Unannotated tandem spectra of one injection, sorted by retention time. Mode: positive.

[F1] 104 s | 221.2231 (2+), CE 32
abundant [over 25%] at m/z 84.081; 85.076; 112.112; 129.139; 313.307.
less abundant [5 to 25%] at m/z 58.065; 110.072; 119.060; 175.086; 176.082; 212.711; 213.209; 221.225; 229.239.

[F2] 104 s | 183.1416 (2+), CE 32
abundant [over 25%] at m/z 137.079; 166.058.
less abundant [5 to 25%] at m/z 120.053; 123.044; 124.048; 136.076; 148.048; 155.075.
low abundance [up to 5%] at m/z 119.049.

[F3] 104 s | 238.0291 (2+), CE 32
abundant [over 25%] at m/z 150.055.
less abundant [5 to 25%] at m/z 85.028; 113.034; 124.991; 133.050; 143.002; 144.959; 168.993; 169.097; 187.002; 194.081; 205.007; 212.972; 220.084.

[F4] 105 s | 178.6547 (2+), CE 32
abundant [over 25%] at m/z 98.097; 112.112; 129.139; 144.102.
less abundant [5 to 25%] at m/z 58.065; 72.081; 84.081; 85.076; 98.594; 105.935; 116.107; 118.943; 159.946; 170.142.

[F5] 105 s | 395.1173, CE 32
abundant [over 25%] at m/z 168.992; 187.002; 395.122.
less abundant [5 to 25%] at m/z 110.976; 113.034; 123.053; 169.058; 223.002; 241.013; 249.049; 263.009; 267.060; 281.019; 378.088.

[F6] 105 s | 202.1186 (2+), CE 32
abundant [over 25%] at m/z 70.065; 71.060; 202.118.
less abundant [5 to 25%] at m/z 71.049; 88.076; 112.112; 114.055; 158.129; 170.092; 184.964; 208.095.
low abundance [up to 5%] at m/z 84.080; 115.037; 162.090.

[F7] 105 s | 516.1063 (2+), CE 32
abundant [over 25%] at m/z 113.035.
less abundant [5 to 25%] at m/z 226.976; 238.976; 245.075; 268.988; 278.981; 298.998; 317.008; 401.106; 411.024; 543.065.
low abundance [up to 5%] at m/z 154.086; 605.561; 729.238.

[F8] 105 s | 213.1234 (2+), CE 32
abundant [over 25%] at m/z 70.065; 112.112; 116.071; 129.139; 213.124.
less abundant [5 to 25%] at m/z 85.076; 88.075; 110.072; 171.078; 184.966; 186.992; 196.061; 202.976.
low abundance [up to 5%] at m/z 183.912.

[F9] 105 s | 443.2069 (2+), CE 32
abundant [over 25%] at m/z 110.072; 434.202; 443.207.
less abundant [5 to 25%] at m/z 102.055; 183.113; 201.124; 367.682; 368.183; 376.687; 378.684; 390.687; 425.191; 434.701; 643.301.

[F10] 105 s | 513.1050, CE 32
abundant [over 25%] at m/z 157.008; 191.024; 199.020; 229.035; 257.035; 269.039; 285.040; 287.044.
less abundant [5 to 25%] at m/z 215.024; 227.025; 239.024; 267.059; 268.063; 401.084.

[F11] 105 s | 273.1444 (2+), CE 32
abundant [over 25%] at m/z 70.029; 72.081; 84.081; 129.102; 147.113; 226.119; 257.161; 258.145; 431.262.
less abundant [5 to 25%] at m/z 101.071; 130.087; 145.061; 173.056; 275.171.

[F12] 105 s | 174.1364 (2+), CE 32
abundant [over 25%] at m/z 84.959; 128.107; 139.003; 145.966; 160.014.
less abundant [5 to 25%] at m/z 98.097; 100.095; 111.008; 112.112; 117.966; 138.018; 157.013; 165.007; 177.957.

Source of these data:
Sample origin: Homo sapiens
Mass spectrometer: Thermo Q Exactive HF-X Orbitrap
Material: seminal plasma
Clinical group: low semen quality
Birth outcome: Not-live birth
This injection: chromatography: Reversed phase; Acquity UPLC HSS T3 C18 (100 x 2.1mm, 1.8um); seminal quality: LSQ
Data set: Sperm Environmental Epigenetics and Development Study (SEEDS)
